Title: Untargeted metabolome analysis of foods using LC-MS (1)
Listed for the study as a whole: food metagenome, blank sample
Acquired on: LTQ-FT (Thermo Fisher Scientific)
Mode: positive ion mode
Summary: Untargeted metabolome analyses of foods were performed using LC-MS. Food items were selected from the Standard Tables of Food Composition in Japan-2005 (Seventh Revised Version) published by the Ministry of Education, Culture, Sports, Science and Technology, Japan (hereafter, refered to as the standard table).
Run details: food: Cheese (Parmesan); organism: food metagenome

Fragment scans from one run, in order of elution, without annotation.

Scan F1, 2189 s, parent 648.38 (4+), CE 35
587.67 ... 100%, 881.29 ... 73%, 588.35 ... 71%, 810.55 ... 51%, 405.79 ... 33%, 1982.65 ... 27%, 406.44 ... 22%, 882.28 ... 19%, 811.58 ... 19%, 778.65 ... 18%, 1837.71 ... 17%, 1996.54 ... 16%, 1962.52 ... 16%, 777.98 ... 15%, 550.30 ... 15%, 739.31 ... 14%, 1942.53 ... 12%, 1974.54 ... 11%, 1946.86 ... 10%, 620.15 ... 10%, 547.75 ... 8%, 462.52 ... 8%, 639.44 ... 8%, 583.98 ... 7%, 668.55 ... 7%, 713.53 ... 7%, 812.51 ... 7%, 740.25 ... 6%

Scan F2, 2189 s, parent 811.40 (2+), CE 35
965.64 ... 100%, 1168.57 ... 66%, 1330.57 ... 53%, 730.32 ... 40%, 657.31 ... 23%, 584.78 ... 21%, 665.64 ... 18%, 495.10 ... 16%, 274.12 ... 11%, 292.09 ... 6%, 656.68 ... 6%, 721.51 ... 6%, 585.79 ... 5%, 1407.57 ... 5%, 801.34 ... 5%, 731.33 ... 4%, 666.65 ... 4%, 732.12 ... 3%, 733.20 ... 2%, 774.76 ... 2%

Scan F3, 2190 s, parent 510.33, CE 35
213.11 ... 100%, 312.21 ... 23%, 214.07 ... 11%, 395.18 ... 5%, 458.54 ... 2%, 279.13 ... 2%, 313.24 ... 2%

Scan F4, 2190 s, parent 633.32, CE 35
389.25 ... 100%, 245.17 ... 20%, 261.16 ... 13%, 373.12 ... 11%, 355.29 ... 8%, 233.17 ... 5%, 615.28 ... 4%, 616.37 ... 3%, 486.16 ... 3%, 371.27 ... 2%, 590.21 ... 2%, 356.16 ... 2%

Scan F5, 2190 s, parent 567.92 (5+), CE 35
676.58 ... 100%, 1990.04 ... 45%, 810.54 ... 33%, 1981.92 ... 31%, 500.60 ... 31%, 405.78 ... 28%, 1911.34 ... 23%, 507.88 ... 20%, 667.54 ... 20%, 1980.31 ... 20%, 406.49 ... 18%, 615.87 ... 18%, 1998.86 ... 15%, 668.40 ... 12%, 532.12 ... 12%, 1992.18 ... 12%, 1997.32 ... 11%, 811.63 ... 11%, 1949.72 ... 10%, 545.90 ... 10%, 1999.84 ... 10%, 507.27 ... 9%, 1842.02 ... 9%, 1936.86 ... 8%, 638.51 ... 8%, 525.29 ... 8%, 713.59 ... 8%, 643.47 ... 8%

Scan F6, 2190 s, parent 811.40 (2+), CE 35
965.53 ... 100%, 730.51 ... 48%, 1168.62 ... 46%, 1330.60 ... 41%, 657.20 ... 40%, 966.53 ... 39%, 665.88 ... 27%, 584.77 ... 24%, 1169.67 ... 22%, 1331.74 ... 17%, 495.19 ... 13%, 585.62 ... 8%, 274.21 ... 8%, 721.49 ... 8%, 292.12 ... 7%, 658.18 ... 6%, 1009.98 ... 6%, 576.17 ... 5%, 731.29 ... 5%, 1407.71 ... 4%, 1127.55 ... 4%, 774.86 ... 3%, 794.30 ... 3%, 934.60 ... 3%, 737.04 ... 3%, 800.92 ... 3%, 587.56 ... 3%, 366.27 ... 3%

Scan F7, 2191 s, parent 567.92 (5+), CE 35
676.32 ... 100%, 500.88 ... 77%, 676.98 ... 59%, 405.95 ... 51%, 507.68 ... 45%, 810.66 ... 42%, 1991.58 ... 27%, 1941.65 ... 24%, 1929.46 ... 24%, 550.46 ... 22%, 667.74 ... 22%, 1983.84 ... 22%, 545.74 ... 18%, 668.52 ... 17%, 531.99 ... 17%, 713.53 ... 16%, 1943.24 ... 16%, 1969.23 ... 14%, 1944.07 ... 14%, 418.44 ... 13%, 1916.31 ... 13%, 454.21 ... 12%, 1953.93 ... 12%, 1967.88 ... 11%, 638.58 ... 11%, 605.91 ... 11%, 647.94 ... 10%, 1996.84 ... 10%

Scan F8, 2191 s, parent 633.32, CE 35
389.17 ... 100%, 245.09 ... 18%, 261.11 ... 14%, 373.19 ... 12%, 355.21 ... 8%, 233.23 ... 7%, 356.20 ... 5%, 615.23 ... 4%, 616.43 ... 2%

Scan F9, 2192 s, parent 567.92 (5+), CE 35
676.32 ... 100%, 500.73 ... 89%, 676.95 ... 79%, 405.99 ... 74%, 810.60 ... 51%, 1992.31 ... 44%, 507.51 ... 40%, 508.17 ... 30%, 667.91 ... 29%, 811.66 ... 26%, 638.87 ... 25%, 1890.92 ... 25%, 1979.57 ... 24%, 531.78 ... 24%, 550.41 ... 24%, 1988.29 ... 23%, 713.59 ... 21%, 668.68 ... 20%, 667.12 ... 17%, 475.22 ... 17%, 643.56 ... 16%, 605.69 ... 15%, 1990.32 ... 15%, 739.26 ... 15%, 524.97 ... 13%, 616.20 ... 13%, 1948.18 ... 11%, 707.56 ... 11%

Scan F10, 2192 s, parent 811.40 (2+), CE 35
965.59 ... 100%, 966.62 ... 61%, 1168.58 ... 53%, 730.54 ... 47%, 1169.60 ... 43%, 657.20 ... 40%, 1330.62 ... 37%, 1331.73 ... 28%, 584.66 ... 24%, 665.85 ... 20%, 585.41 ... 17%, 495.12 ... 14%, 274.16 ... 11%, 721.58 ... 8%, 575.77 ... 7%, 292.13 ... 6%, 862.77 ... 5%, 793.16 ... 4%, 803.29 ... 4%, 731.61 ... 4%, 729.93 ... 4%, 947.57 ... 3%, 849.14 ... 3%, 1245.33 ... 3%, 1127.53 ... 3%, 658.35 ... 3%, 1407.70 ... 3%, 586.55 ... 3%

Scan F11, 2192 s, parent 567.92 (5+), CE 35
676.56 ... 100%, 507.74 ... 35%, 500.72 ... 32%, 810.59 ... 30%, 405.83 ... 28%, 1946.53 ... 17%, 667.82 ... 15%, 550.44 ... 13%, 406.47 ... 13%, 811.53 ... 12%, 713.54 ... 12%, 616.03 ... 12%, 667.14 ... 10%, 670.61 ... 10%, 545.63 ... 10%, 668.50 ... 9%, 1985.10 ... 9%, 501.42 ... 9%, 605.77 ... 8%, 643.69 ... 8%, 454.21 ... 8%, 503.30 ... 8%, 551.48 ... 8%, 531.81 ... 7%, 763.53 ... 6%, 633.12 ... 6%, 524.98 ... 6%, 418.61 ... 6%

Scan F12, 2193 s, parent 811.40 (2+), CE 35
965.54 ... 100%, 1168.55 ... 51%, 730.27 ... 36%, 1330.57 ... 35%, 657.16 ... 33%, 966.64 ... 33%, 584.93 ... 31%, 1169.60 ... 28%, 665.86 ... 22%, 730.99 ... 19%, 1331.53 ... 16%, 495.14 ... 15%, 292.11 ... 9%, 274.06 ... 8%, 576.26 ... 8%, 721.45 ... 7%, 947.58 ... 4%, 1150.83 ... 3%, 366.25 ... 3%, 1312.81 ... 3%, 658.21 ... 3%, 789.77 ... 3%, 666.94 ... 3%, 496.09 ... 3%, 970.22 ... 3%, 1408.65 ... 2%, 757.69 ... 2%, 732.69 ... 2%
